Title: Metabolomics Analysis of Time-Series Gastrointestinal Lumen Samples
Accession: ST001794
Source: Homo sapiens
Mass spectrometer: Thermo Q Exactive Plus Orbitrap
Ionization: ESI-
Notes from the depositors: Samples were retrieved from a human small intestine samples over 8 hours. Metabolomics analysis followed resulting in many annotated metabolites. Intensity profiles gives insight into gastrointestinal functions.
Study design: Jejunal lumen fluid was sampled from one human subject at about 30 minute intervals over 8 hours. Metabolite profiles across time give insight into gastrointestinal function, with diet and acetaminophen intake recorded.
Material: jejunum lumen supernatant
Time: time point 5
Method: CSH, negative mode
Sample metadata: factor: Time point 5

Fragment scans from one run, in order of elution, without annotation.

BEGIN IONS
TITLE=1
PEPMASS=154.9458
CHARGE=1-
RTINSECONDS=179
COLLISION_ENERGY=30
72.9915 1
154.9457 100
END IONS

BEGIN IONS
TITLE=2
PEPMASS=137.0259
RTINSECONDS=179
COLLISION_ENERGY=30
94.9791 100
109.8115 13
END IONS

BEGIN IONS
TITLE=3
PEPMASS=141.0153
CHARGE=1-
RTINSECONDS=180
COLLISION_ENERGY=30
71.5272 68
72.1618 73
80.7335 77
85.8632 72
115.2584 80
126.8596 83
130.3890 61
141.0188 100
END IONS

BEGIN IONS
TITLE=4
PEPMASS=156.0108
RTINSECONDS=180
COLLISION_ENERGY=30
79.9796 4
92.0489 42
156.0108 100
END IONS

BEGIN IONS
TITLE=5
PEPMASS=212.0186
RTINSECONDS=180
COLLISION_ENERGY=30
92.0489 30
136.0421 23
140.9997 32
146.0960 43
148.1115 100
156.0108 19
END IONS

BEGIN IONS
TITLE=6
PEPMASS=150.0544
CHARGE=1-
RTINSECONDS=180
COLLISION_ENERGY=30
105.9531 2
107.0360 39
108.0436 3
150.0544 100
END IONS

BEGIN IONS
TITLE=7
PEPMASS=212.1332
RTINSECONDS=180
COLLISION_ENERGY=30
92.0490 29
134.0265 6
136.0421 26
140.9998 30
146.0958 48
148.1116 100
156.0109 21
END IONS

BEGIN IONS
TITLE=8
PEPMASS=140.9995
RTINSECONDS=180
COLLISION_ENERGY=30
74.7949 90
141.0019 100
END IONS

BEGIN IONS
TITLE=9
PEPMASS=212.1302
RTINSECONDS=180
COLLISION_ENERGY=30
92.0490 35
134.0267 6
136.0421 24
140.9999 35
146.0958 51
148.1115 100
156.0108 22
212.1307 5
END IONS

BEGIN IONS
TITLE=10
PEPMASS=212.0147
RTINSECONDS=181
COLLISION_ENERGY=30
92.0489 36
134.0261 6
136.0418 26
140.9998 34
146.0958 55
148.1115 100
156.0109 24
END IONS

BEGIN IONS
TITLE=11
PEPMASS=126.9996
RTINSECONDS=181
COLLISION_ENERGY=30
94.0495 100
END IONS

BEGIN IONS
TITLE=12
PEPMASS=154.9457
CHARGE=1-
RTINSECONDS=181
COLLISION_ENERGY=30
71.9337 1
72.9916 1
154.9457 100
END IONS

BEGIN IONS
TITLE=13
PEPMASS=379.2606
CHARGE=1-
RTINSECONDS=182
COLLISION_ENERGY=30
189.1154 19
198.0214 100
276.9224 22
283.2646 93
314.8741 44
END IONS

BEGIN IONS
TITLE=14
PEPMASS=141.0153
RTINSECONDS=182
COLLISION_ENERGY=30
75.6511 75
84.8837 73
98.9547 100
END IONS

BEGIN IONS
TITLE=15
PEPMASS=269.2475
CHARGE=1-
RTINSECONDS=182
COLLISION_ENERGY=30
269.1605 1
269.2475 100
269.3010 1
269.3165 1
END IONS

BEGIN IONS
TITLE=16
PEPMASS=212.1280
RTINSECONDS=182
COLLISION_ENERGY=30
92.0489 31
134.0265 6
136.0420 23
140.9997 38
146.0958 48
148.1115 100
156.0107 21
198.0940 7
END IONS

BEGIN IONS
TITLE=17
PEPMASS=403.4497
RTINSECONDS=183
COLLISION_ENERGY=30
77.4147 78
204.0086 100
221.1231 73
221.2509 68
235.3432 75
277.3570 73
377.5946 70
END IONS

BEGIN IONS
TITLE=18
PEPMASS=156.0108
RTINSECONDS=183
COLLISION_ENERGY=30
79.9793 4
92.0489 45
156.0108 100
END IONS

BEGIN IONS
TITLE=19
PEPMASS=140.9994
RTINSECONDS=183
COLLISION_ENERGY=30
98.9535 85
121.6411 100
END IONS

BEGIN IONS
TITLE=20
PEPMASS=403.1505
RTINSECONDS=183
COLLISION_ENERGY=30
72.7669 26
107.6863 26
144.0620 27
197.8398 100
233.5584 27
END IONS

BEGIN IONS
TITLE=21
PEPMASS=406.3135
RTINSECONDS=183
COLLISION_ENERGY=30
96.1252 16
186.8869 18
198.0584 100
304.2080 22
402.3154 19
END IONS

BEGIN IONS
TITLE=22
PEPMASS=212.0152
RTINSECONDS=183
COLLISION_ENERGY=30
92.0489 30
134.0265 5
136.0420 23
141.0000 34
146.0959 51
148.1115 100
156.0109 23
END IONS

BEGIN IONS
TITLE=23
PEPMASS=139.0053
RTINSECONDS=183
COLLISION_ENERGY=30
96.9585 100
139.0051 28
END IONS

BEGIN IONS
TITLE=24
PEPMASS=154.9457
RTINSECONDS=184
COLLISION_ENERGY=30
75.0717 2
130.1102 1
144.5131 1
154.9457 100
END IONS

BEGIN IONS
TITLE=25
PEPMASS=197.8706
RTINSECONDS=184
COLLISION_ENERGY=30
109.9973 28
127.1329 24
132.0815 33
134.0965 100
END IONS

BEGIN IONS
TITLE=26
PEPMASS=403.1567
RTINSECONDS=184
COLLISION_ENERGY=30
70.1349 48
100.1203 43
124.5673 54
201.3497 100
332.7646 54
END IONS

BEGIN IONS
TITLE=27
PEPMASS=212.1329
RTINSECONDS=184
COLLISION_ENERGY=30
92.0489 30
134.0261 4
136.0420 23
140.9997 31
146.0958 42
148.1115 100
156.0109 20
END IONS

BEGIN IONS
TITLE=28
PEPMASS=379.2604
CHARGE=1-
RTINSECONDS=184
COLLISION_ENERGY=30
231.1319 81
240.0994 73
283.2630 100
369.9901 94
END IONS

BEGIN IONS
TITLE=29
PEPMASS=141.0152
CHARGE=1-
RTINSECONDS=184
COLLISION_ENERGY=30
98.9539 100
104.7748 76
END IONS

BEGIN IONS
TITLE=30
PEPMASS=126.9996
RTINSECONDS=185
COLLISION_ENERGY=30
104.5048 100
107.4985 97
END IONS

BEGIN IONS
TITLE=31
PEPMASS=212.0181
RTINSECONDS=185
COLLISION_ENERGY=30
92.0489 33
136.0421 22
140.9998 29
146.0957 45
148.1115 100
156.0109 26
END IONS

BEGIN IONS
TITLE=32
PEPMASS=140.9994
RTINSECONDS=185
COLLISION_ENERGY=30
74.9689 82
77.3863 100
83.1092 86
84.8083 83
123.7006 97
END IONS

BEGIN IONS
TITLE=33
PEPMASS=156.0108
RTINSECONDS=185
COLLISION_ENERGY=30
78.9719 2
92.0489 45
156.0109 100
END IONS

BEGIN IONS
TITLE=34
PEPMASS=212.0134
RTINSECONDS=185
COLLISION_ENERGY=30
92.0489 30
134.0265 6
136.0421 25
140.9999 35
146.0958 52
148.1116 100
156.0109 20
END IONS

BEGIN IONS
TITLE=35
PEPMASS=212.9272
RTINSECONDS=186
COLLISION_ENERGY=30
92.0490 12
93.0523 20
136.0423 14
137.0452 7
141.0001 15
142.0031 21
147.0994 47
148.1115 10
149.1150 100
156.0110 6
157.0141 13
END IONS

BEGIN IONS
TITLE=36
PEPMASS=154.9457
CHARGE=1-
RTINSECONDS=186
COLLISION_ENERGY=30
72.9913 1
95.0480 1
115.8455 1
136.8533 1
154.9457 100
END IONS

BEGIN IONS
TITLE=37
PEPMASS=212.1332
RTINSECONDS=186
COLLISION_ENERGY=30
92.0489 30
134.0267 6
136.0421 22
140.9998 33
146.0958 49
148.1115 100
156.0108 23
212.1361 7
END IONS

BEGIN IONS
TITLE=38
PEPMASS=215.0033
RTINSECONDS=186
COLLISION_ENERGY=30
93.0522 6
147.0993 16
149.1151 32
154.9457 100
172.9564 22
196.9926 10
END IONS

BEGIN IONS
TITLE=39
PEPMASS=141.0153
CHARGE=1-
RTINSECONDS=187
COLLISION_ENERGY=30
77.9437 69
78.0986 67
81.9234 94
86.0711 80
87.0417 85
120.1131 100
123.1190 73
128.9742 77
END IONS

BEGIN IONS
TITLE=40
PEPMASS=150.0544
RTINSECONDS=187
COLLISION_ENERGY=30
107.0360 36
108.0435 3
114.9346 2
150.0544 100
END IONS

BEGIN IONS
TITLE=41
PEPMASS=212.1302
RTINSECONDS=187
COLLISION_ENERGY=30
92.0490 31
134.0265 4
136.0423 22
140.9998 35
146.0959 45
148.1115 100
156.0107 21
END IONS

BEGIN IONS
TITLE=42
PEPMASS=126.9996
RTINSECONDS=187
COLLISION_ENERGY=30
77.7604 84
122.8055 100
END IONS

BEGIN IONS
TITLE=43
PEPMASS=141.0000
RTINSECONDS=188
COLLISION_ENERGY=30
72.0113 99
73.0697 85
76.0039 71
77.0104 92
78.8963 77
78.9846 100
94.0595 89
98.9526 71
100.0278 80
101.9827 91
109.8606 83
110.1297 89
112.9617 80
138.0680 81
END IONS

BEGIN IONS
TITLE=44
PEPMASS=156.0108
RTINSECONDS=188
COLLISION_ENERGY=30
79.9796 3
92.0489 47
156.0108 100
END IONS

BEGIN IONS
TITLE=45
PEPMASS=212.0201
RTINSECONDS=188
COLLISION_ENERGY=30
92.0490 35
134.0266 7
136.0420 25
140.9998 36
146.0958 52
148.1115 100
156.0109 26
END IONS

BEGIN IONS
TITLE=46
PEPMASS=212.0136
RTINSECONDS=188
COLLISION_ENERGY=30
92.0489 30
134.0265 5
136.0420 21
140.9998 33
146.0958 53
148.1115 100
156.0108 24
212.0112 7
END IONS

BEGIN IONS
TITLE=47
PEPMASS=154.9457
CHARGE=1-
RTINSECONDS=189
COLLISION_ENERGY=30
72.9914 1
154.9457 100
END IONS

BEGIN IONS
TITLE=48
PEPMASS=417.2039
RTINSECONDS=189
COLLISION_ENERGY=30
71.9360 63
74.9310 60
95.0725 76
177.8195 60
314.8689 73
316.8697 100
338.9770 71
END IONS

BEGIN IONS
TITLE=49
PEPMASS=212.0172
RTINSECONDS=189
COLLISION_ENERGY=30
92.0490 32
134.0267 6
136.0420 22
140.9998 31
146.0958 48
148.1116 100
156.0108 23
END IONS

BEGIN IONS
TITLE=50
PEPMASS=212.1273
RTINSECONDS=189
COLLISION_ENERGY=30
92.0489 36
134.0265 5
136.0421 22
140.9998 34
146.0958 48
148.1115 100
156.0109 23
END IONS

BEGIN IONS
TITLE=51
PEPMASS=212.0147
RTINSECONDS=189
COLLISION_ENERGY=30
92.0489 30
136.0421 23
140.9998 35
146.0958 48
148.1116 100
156.0108 19
198.1112 6
END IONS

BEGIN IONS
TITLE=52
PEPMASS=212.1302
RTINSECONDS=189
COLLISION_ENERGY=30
92.0488 32
134.0263 5
136.0421 27
140.9997 33
146.0958 46
148.1115 100
156.0110 22
END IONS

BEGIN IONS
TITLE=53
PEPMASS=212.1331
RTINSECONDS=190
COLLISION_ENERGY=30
92.0489 33
134.0266 5
136.0420 22
140.9999 33
146.0959 48
148.1115 100
156.0108 22
END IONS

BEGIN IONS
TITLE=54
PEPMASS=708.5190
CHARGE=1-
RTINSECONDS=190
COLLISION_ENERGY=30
74.0231 43
404.3164 6
708.5187 100
END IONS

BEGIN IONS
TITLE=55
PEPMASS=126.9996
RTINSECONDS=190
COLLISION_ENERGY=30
73.5176 95
76.2163 98
78.7468 93
97.2113 100
99.2075 99
99.7898 90
108.0620 86
END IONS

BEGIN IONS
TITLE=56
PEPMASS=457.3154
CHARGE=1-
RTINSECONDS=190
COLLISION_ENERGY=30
109.0471 23
172.9564 33
386.1089 27
392.8509 100
END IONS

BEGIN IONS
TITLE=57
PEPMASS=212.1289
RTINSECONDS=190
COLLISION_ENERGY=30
92.0488 33
136.0420 24
140.9998 32
146.0957 46
148.1115 100
156.0108 23
END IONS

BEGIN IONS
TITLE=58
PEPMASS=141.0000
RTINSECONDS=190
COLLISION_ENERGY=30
74.6201 86
107.5643 100
117.2477 84
END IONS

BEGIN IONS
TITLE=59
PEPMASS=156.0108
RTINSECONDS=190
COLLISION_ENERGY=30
78.9718 3
79.9796 3
92.0489 48
156.0108 100
END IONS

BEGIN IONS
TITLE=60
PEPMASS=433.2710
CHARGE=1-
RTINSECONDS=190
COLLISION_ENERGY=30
197.1025 100
212.9201 15
304.2116 26
355.0291 18
END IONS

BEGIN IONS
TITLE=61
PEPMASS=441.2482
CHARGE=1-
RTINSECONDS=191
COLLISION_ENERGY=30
194.9387 11
276.9402 37
283.2628 18
294.8968 10
311.1485 14
358.8914 67
358.9400 11
381.2278 91
397.2288 13
399.3118 12
441.2509 100
END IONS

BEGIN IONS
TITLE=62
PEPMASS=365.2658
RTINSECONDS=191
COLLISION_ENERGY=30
283.2630 100
365.2654 18
END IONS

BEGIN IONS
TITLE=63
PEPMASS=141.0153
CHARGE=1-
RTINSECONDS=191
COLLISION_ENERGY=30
92.3324 100
END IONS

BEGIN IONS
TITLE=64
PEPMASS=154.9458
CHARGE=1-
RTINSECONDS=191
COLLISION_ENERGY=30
154.9458 100
END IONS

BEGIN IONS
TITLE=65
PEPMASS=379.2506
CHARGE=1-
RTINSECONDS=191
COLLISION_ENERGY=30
283.2630 100
END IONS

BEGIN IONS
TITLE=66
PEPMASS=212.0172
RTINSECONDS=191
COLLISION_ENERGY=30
92.0490 29
134.0265 6
136.0423 20
140.9999 32
146.0958 47
148.1115 100
156.0108 18
END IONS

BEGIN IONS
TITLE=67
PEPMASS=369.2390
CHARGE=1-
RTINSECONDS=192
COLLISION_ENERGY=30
76.7197 18
81.2079 16
89.3288 20
131.3940 20
198.4682 100
323.3304 83
END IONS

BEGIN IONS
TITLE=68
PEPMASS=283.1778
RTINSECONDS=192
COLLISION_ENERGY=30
283.1696 1
283.1863 1
283.2630 100
283.3206 1
283.3363 1
END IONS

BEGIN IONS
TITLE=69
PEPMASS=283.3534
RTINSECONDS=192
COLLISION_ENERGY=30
70.8137 100
END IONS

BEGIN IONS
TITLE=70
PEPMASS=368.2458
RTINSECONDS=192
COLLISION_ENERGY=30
146.0253 24
221.9505 26
284.2672 100
286.2736 46
324.2557 29
END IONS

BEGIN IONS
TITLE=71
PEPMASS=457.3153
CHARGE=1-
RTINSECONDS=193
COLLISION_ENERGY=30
154.9456 61
172.0523 7
172.9563 100
283.2622 13
440.9090 7
END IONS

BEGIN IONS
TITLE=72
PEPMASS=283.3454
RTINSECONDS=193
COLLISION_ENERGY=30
198.7664 100
END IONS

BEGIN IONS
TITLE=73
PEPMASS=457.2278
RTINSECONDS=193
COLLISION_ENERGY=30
154.9458 66
172.9564 100
283.2634 16
END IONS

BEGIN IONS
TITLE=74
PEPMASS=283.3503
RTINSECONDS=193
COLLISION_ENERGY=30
283.1718 1
283.1860 1
283.2630 100
283.3353 1
END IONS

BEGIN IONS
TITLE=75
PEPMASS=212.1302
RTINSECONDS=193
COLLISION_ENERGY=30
92.0489 33
136.0421 24
140.9998 33
146.0959 48
148.1115 100
156.0108 24
END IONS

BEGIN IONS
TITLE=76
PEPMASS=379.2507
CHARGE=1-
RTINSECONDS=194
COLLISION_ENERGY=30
283.2631 100
END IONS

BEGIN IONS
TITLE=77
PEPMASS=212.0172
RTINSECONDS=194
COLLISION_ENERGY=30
92.0490 27
134.0265 5
136.0420 20
140.9996 30
146.0959 41
148.1115 100
156.0107 20
END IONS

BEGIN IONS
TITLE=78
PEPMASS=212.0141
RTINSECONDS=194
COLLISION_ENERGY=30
92.0489 32
134.0263 5
136.0421 24
140.9998 34
146.0959 52
148.1116 100
156.0109 22
END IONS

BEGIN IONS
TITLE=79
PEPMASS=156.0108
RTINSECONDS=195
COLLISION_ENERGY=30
79.9793 2
92.0489 44
156.0108 100
END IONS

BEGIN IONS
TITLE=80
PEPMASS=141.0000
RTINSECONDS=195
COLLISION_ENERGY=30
72.9662 77
80.0743 89
81.0620 86
83.9252 100
85.0696 77
88.9166 87
89.0504 85
109.0699 87
115.9083 78
117.0899 81
126.9713 78
END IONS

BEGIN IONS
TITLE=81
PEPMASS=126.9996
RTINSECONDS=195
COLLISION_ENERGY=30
126.9033 100
END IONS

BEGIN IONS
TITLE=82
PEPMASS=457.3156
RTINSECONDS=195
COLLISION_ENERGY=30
95.0575 14
125.1458 16
154.9451 53
172.9566 100
392.8515 36
438.0630 17
END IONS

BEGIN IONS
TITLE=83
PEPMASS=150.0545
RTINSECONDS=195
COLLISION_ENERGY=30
107.0360 44
108.0441 4
150.0545 100
END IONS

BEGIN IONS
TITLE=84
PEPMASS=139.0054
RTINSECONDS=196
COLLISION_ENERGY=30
90.2372 4
91.9511 4
96.9585 100
139.0060 27
END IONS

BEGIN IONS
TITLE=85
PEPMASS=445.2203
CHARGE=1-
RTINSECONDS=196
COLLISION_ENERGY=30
77.8791 14
164.8561 14
192.9222 14
197.2422 100
258.0624 15
295.7632 16
303.7011 16
309.1508 14
331.2649 23
END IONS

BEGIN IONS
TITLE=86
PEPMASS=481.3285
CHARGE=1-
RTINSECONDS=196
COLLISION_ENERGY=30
87.9761 50
120.0560 47
203.1965 57
215.0172 55
377.2275 58
391.2312 100
END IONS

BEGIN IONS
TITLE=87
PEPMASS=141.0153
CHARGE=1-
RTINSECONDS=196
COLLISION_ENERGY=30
82.4996 94
129.0124 89
136.5287 100
END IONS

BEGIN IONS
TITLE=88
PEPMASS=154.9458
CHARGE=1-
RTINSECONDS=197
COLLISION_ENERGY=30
72.9914 1
154.9458 100
END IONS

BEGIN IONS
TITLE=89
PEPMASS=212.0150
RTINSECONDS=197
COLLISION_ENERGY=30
92.0489 32
134.0266 6
136.0420 21
140.9999 29
146.0958 45
148.1115 100
156.0107 21
212.0136 7
END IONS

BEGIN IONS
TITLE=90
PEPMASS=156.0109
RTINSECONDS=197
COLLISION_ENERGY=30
79.9795 4
92.0489 50
156.0109 100
END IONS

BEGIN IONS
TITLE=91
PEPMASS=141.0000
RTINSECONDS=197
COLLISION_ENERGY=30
111.3954 100
END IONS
